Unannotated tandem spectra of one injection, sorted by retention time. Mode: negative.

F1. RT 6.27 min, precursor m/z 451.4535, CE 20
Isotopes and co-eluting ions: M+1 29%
**Major (>50%)** 444.677
**Moderate (10-50%)** 297.308; 340.870

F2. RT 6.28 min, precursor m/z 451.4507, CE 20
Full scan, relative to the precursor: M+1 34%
**Major (>50%)** 451.452
**Minor (<10%)** 451.589

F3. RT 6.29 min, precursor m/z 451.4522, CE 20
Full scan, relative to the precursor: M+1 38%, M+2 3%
**Major (>50%)** 451.457
**Minor (<10%)** 228.871; 314.665; 433.443

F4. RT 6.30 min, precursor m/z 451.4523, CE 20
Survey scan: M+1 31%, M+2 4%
**Major (>50%)** 451.458
**Minor (<10%)** 317.682; 433.447; 444.371

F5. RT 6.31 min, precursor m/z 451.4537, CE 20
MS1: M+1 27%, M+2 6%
**Major (>50%)** 451.447
**Minor (<10%)** 158.688; 433.443

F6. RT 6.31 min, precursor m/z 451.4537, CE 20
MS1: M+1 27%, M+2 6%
**Major (>50%)** 451.457
**Minor (<10%)** 332.302; 433.424

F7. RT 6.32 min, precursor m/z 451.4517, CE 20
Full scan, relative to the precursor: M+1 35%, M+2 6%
**Major (>50%)** 451.451
**Minor (<10%)** 170.017

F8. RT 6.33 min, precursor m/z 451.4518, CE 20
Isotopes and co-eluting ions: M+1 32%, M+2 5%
**Major (>50%)** 451.457
**Minor (<10%)** 137.014; 409.345; 434.439

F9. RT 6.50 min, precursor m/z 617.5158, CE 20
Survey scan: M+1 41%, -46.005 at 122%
**Major (>50%)** 570.542

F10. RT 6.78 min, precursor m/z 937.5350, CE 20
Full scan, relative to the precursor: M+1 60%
**Major (>50%)** 541.209; 937.538
**Moderate (10-50%)** 542.215; 612.232; 614.202; 839.507
**Minor (<10%)** 253.086; 469.425; 539.200; 882.330; 891.518; 892.490; 895.496; 927.497

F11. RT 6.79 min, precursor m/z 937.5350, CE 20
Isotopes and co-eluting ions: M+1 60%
**Major (>50%)** 541.211; 937.537
**Moderate (10-50%)** 346.878; 527.201; 527.234; 542.202; 543.222; 613.220
**Minor (<10%)** 277.945; 537.209; 540.215; 614.242; 887.039; 894.530

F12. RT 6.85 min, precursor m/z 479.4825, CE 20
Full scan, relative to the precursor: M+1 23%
**Major (>50%)** 479.485
**Moderate (10-50%)** 479.693

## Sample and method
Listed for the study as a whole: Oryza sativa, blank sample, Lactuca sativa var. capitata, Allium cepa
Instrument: Waters Xevo G2 Q-Tof
This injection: tissue: leaf, stem; organism: Allium fistulosum; cultivar: White star
Dataset: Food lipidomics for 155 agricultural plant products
